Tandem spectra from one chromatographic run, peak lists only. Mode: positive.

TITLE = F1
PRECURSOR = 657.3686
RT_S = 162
| mass | relative abundance [%] |
| :-: | :-: |
| 363.0967 | 7.4 |
| 376.1509 | 9.0 |
| 378.9912 | 10.4 |
| 382.1678 | 8.3 |
| 470.0664 | 8.5 |
| 503.9531 | 8.5 |
| 520.0219 | 15.9 |
| 617.4717 | 8.5 |
| 655.3527 | 8.3 |
| 657.3655 | 100.0 |
//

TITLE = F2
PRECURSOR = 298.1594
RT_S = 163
| mass | relative abundance [%] |
| :-: | :-: |
| 156.0166 | 10.0 |
| 169.0245 | 11.1 |
| 206.9183 | 8.2 |
| 246.9779 | 10.8 |
| 249.0373 | 9.5 |
| 250.9946 | 8.7 |
| 268.1080 | 10.5 |
| 284.1335 | 9.5 |
| 296.1929 | 9.0 |
| 298.1569 | 100.0 |
//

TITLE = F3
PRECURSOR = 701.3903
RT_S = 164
| mass | relative abundance [%] |
| :-: | :-: |
| 181.0198 | 10.9 |
| 316.1343 | 8.2 |
| 497.0052 | 13.5 |
| 572.0324 | 12.6 |
| 581.4028 | 8.2 |
| 622.0237 | 8.9 |
| 644.0135 | 100.0 |
| 656.5378 | 11.8 |
| 662.0228 | 9.9 |
| 701.3934 | 62.5 |
//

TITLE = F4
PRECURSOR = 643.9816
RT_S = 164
| mass | relative abundance [%] |
| :-: | :-: |
| 133.9817 | 77.8 |
| 143.0587 | 66.7 |
| 157.0254 | 66.7 |
| 368.1023 | 64.8 |
| 407.0812 | 64.8 |
| 467.9169 | 68.5 |
| 469.2354 | 68.5 |
| 528.8452 | 64.8 |
| 641.2289 | 79.6 |
| 641.3051 | 100.0 |
//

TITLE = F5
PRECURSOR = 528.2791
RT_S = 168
| mass | relative abundance [%] |
| :-: | :-: |
| 86.0955 | 100.0 |
| 132.1028 | 60.5 |
| 245.1882 | 29.1 |
| 351.0208 | 21.4 |
| 352.0187 | 18.0 |
| 353.1150 | 53.0 |
| 354.1116 | 16.9 |
| 355.1114 | 11.5 |
| 367.1087 | 12.1 |
| 406.1905 | 22.7 |
//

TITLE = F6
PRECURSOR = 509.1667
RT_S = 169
| mass | relative abundance [%] |
| :-: | :-: |
| 227.1160 | 13.9 |
| 269.1404 | 20.1 |
| 287.1461 | 15.9 |
| 331.1318 | 16.8 |
| 332.1332 | 17.4 |
| 333.1334 | 100.0 |
| 334.1373 | 28.9 |
| 335.1413 | 13.0 |
| 447.5119 | 13.3 |
| 509.1726 | 22.7 |
//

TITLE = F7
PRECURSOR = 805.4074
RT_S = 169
| mass | relative abundance [%] |
| :-: | :-: |
| 159.0889 | 22.4 |
| 220.0354 | 10.2 |
| 316.1365 | 9.8 |
| 385.1514 | 9.8 |
| 490.2796 | 14.2 |
| 516.2095 | 11.2 |
| 561.2329 | 10.0 |
| 562.2225 | 12.6 |
| 788.4048 | 15.4 |
| 805.4121 | 100.0 |
//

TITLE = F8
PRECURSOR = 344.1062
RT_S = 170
| mass | relative abundance [%] |
| :-: | :-: |
| 136.0770 | 14.8 |
| 149.0673 | 18.2 |
| 151.0960 | 11.9 |
| 165.0260 | 10.4 |
| 166.9809 | 9.2 |
| 168.1044 | 36.6 |
| 180.0444 | 16.0 |
| 198.0549 | 24.5 |
| 199.0570 | 9.9 |
| 344.1096 | 100.0 |
//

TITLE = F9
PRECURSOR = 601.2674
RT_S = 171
| mass | relative abundance [%] |
| :-: | :-: |
| 255.1187 | 18.5 |
| 257.1270 | 20.8 |
| 284.1236 | 17.8 |
| 285.1114 | 12.5 |
| 300.1437 | 24.7 |
| 301.1166 | 100.0 |
| 301.1546 | 30.5 |
| 302.1172 | 16.9 |
| 411.1587 | 24.5 |
| 601.2613 | 65.1 |
//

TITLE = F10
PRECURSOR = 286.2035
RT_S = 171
| mass | relative abundance [%] |
| :-: | :-: |
| 83.0465 | 6.2 |
| 85.0274 | 41.5 |
| 90.9733 | 3.1 |
| 125.0960 | 4.4 |
| 144.1003 | 3.3 |
| 186.9252 | 3.3 |
| 227.1282 | 37.6 |
| 229.0741 | 3.2 |
| 249.1421 | 3.3 |
| 286.2053 | 100.0 |
//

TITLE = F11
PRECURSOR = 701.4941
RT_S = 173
| mass | relative abundance [%] |
| :-: | :-: |
| 189.1316 | 10.5 |
| 241.1534 | 8.5 |
| 390.0562 | 10.8 |
| 396.9598 | 8.5 |
| 432.8277 | 10.5 |
| 532.1060 | 8.5 |
| 532.1937 | 8.5 |
| 644.0154 | 68.7 |
| 699.3464 | 12.8 |
| 701.4982 | 100.0 |
//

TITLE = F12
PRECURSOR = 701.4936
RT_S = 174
| mass | relative abundance [%] |
| :-: | :-: |
| 115.0184 | 8.8 |
| 168.1046 | 16.0 |
| 340.0992 | 6.3 |
| 361.0316 | 9.9 |
| 517.1826 | 10.2 |
| 555.8977 | 7.2 |
| 593.4117 | 12.7 |
| 604.1132 | 8.5 |
| 644.0038 | 100.0 |
| 701.4905 | 73.0 |
//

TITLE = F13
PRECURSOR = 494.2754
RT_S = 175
| mass | relative abundance [%] |
| :-: | :-: |
| 220.9314 | 8.2 |
| 241.0959 | 10.1 |
| 247.0322 | 9.4 |
| 281.2308 | 10.3 |
| 321.1154 | 14.6 |
| 380.4476 | 8.4 |
| 385.6522 | 9.6 |
| 401.0254 | 10.6 |
| 472.5623 | 10.3 |
| 494.2680 | 100.0 |
//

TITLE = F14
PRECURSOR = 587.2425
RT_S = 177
| mass | relative abundance [%] |
| :-: | :-: |
| 208.1104 | 18.3 |
| 285.1267 | 23.5 |
| 287.1358 | 15.6 |
| 288.1388 | 21.8 |
| 299.1381 | 15.6 |
| 344.1661 | 14.2 |
| 412.1918 | 21.8 |
| 524.2455 | 15.9 |
| 568.2495 | 50.9 |
| 585.2711 | 100.0 |
//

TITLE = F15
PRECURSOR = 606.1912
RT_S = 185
| mass | relative abundance [%] |
| :-: | :-: |
| 228.0334 | 26.0 |
| 229.0389 | 2.9 |
| 246.0443 | 25.9 |
| 247.0470 | 2.4 |
| 264.0552 | 11.3 |
| 417.1128 | 100.0 |
| 418.1162 | 27.7 |
| 419.1190 | 3.8 |
| 421.1086 | 1.4 |
//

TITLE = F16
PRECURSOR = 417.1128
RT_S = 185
| mass | relative abundance [%] |
| :-: | :-: |
| 118.9682 | 1.7 |
| 181.0859 | 2.1 |
| 228.0337 | 63.2 |
| 229.0356 | 7.6 |
| 246.0445 | 100.0 |
| 247.0462 | 6.6 |
| 264.0561 | 60.0 |
| 265.0576 | 9.9 |
| 286.1505 | 1.7 |
| 417.1130 | 97.4 |
//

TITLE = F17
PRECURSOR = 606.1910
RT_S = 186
| mass | relative abundance [%] |
| :-: | :-: |
| 228.0327 | 18.0 |
| 229.0385 | 3.3 |
| 246.0442 | 22.4 |
| 247.0507 | 1.8 |
| 264.0529 | 9.8 |
| 414.1678 | 1.3 |
| 417.1125 | 100.0 |
| 418.1148 | 22.6 |
| 419.1142 | 4.6 |
| 421.1050 | 1.3 |
//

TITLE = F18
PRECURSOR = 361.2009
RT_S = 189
| mass | relative abundance [%] |
| :-: | :-: |
| 150.0904 | 13.1 |
| 163.1116 | 29.3 |
| 168.1031 | 25.2 |
| 175.1185 | 7.3 |
| 190.1283 | 8.3 |
| 222.1628 | 8.1 |
| 309.1891 | 7.7 |
| 319.1108 | 8.1 |
| 328.2102 | 7.7 |
| 361.2019 | 100.0 |
//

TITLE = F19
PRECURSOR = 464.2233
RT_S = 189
| mass | relative abundance [%] |
| :-: | :-: |
| 152.0805 | 5.7 |
| 176.9271 | 5.2 |
| 288.1617 | 6.5 |
| 297.1244 | 40.1 |
| 298.1312 | 7.3 |
| 305.1781 | 6.2 |
| 374.1549 | 7.2 |
| 397.0440 | 5.3 |
| 439.8259 | 7.3 |
| 464.2187 | 100.0 |
//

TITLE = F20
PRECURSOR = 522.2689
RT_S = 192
| mass | relative abundance [%] |
| :-: | :-: |
| 293.1917 | 7.1 |
| 295.9532 | 5.7 |
| 296.1419 | 5.7 |
| 324.0330 | 5.7 |
| 328.1096 | 13.2 |
| 328.2318 | 100.0 |
| 329.2320 | 29.1 |
| 330.2344 | 16.8 |
| 398.3222 | 6.4 |
| 520.1246 | 5.5 |
//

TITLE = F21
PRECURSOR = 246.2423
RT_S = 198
| mass | relative abundance [%] |
| :-: | :-: |
| 106.0858 | 40.5 |
| 124.0885 | 100.0 |
| 156.9869 | 21.5 |
| 211.1389 | 34.2 |
| 221.1479 | 31.6 |
//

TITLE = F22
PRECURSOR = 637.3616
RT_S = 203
| mass | relative abundance [%] |
| :-: | :-: |
| 124.0803 | 13.8 |
| 227.0882 | 13.1 |
| 246.0788 | 13.1 |
| 367.0048 | 13.8 |
| 438.0671 | 15.1 |
| 461.3288 | 50.8 |
| 462.3275 | 25.9 |
| 531.7829 | 14.1 |
| 634.3559 | 47.5 |
| 637.3555 | 100.0 |
//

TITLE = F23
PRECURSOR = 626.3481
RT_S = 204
| mass | relative abundance [%] |
| :-: | :-: |
| 321.2536 | 11.2 |
| 339.2646 | 10.7 |
| 399.3271 | 9.9 |
| 414.2998 | 87.2 |
| 415.3036 | 19.7 |
| 416.3020 | 11.1 |
| 432.3137 | 22.0 |
| 433.3077 | 9.5 |
| 623.0297 | 100.0 |
| 624.0350 | 37.0 |
//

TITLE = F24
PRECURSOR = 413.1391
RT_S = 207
| mass | relative abundance [%] |
| :-: | :-: |
| 130.0696 | 4.3 |
| 138.0279 | 3.2 |
| 142.9388 | 100.0 |
| 144.9341 | 3.6 |
| 160.9537 | 6.6 |
| 187.0750 | 7.0 |
| 253.1974 | 3.7 |
| 299.1572 | 4.1 |
| 313.1735 | 3.8 |
| 413.1410 | 18.7 |
//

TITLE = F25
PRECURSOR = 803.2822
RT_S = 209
| mass | relative abundance [%] |
| :-: | :-: |
| 262.8893 | 100.0 |
| 264.8827 | 14.0 |
| 271.1979 | 20.8 |
| 292.2348 | 11.9 |
| 353.2413 | 12.2 |
| 411.2480 | 12.5 |
| 504.2762 | 12.2 |
| 533.0920 | 20.8 |
| 700.6953 | 14.0 |
| 731.1312 | 14.5 |
//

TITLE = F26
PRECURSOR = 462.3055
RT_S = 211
| mass | relative abundance [%] |
| :-: | :-: |
| 164.2149 | 11.2 |
| 226.2540 | 28.5 |
| 235.2171 | 9.6 |
| 237.1203 | 10.9 |
| 268.2666 | 100.0 |
| 269.2665 | 28.3 |
| 272.9174 | 9.9 |
| 287.2441 | 9.1 |
| 291.0759 | 10.7 |
| 412.2667 | 17.6 |
//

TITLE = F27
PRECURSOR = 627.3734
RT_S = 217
| mass | relative abundance [%] |
| :-: | :-: |
| 157.0889 | 19.4 |
| 311.9662 | 11.2 |
| 325.1214 | 16.2 |
| 397.3068 | 43.3 |
| 415.3229 | 100.0 |
| 416.3202 | 21.4 |
| 417.3390 | 10.7 |
| 433.3256 | 29.3 |
| 624.0287 | 16.2 |
| 625.0299 | 21.9 |
//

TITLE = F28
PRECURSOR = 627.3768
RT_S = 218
| mass | relative abundance [%] |
| :-: | :-: |
| 216.1821 | 9.9 |
| 325.0721 | 8.8 |
| 397.3125 | 26.5 |
| 415.3216 | 100.0 |
| 416.3206 | 18.2 |
| 433.3354 | 8.6 |
| 434.3343 | 9.2 |
| 494.1958 | 11.8 |
| 624.0292 | 25.0 |
| 625.0251 | 14.1 |
//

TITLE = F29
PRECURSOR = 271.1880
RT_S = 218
| mass | relative abundance [%] |
| :-: | :-: |
| 164.0656 | 2.1 |
| 179.1423 | 1.6 |
| 207.2308 | 2.7 |
| 211.0675 | 2.1 |
| 211.1446 | 2.2 |
| 224.0425 | 1.8 |
| 227.1761 | 2.2 |
| 243.1048 | 1.7 |
| 269.1370 | 1.7 |
| 271.1878 | 100.0 |
//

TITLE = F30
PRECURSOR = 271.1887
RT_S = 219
| mass | relative abundance [%] |
| :-: | :-: |
| 82.9428 | 5.3 |
| 116.8842 | 5.5 |
| 120.0888 | 4.6 |
| 137.1362 | 5.4 |
| 162.1338 | 4.5 |
| 173.1312 | 3.2 |
| 195.1342 | 7.4 |
| 227.1832 | 4.4 |
| 255.2070 | 4.4 |
| 271.1874 | 100.0 |
//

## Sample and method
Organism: Homo sapiens
Acquired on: maXis
Preparation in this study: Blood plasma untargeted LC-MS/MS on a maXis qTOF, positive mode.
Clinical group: after antibiotics
Material: blood plasma
Treatment: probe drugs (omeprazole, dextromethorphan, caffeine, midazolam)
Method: LC-MS/MS positive mode maXis
Time: 360 min after dosing
Study: INN - Drug Metabolism Blood
Tags: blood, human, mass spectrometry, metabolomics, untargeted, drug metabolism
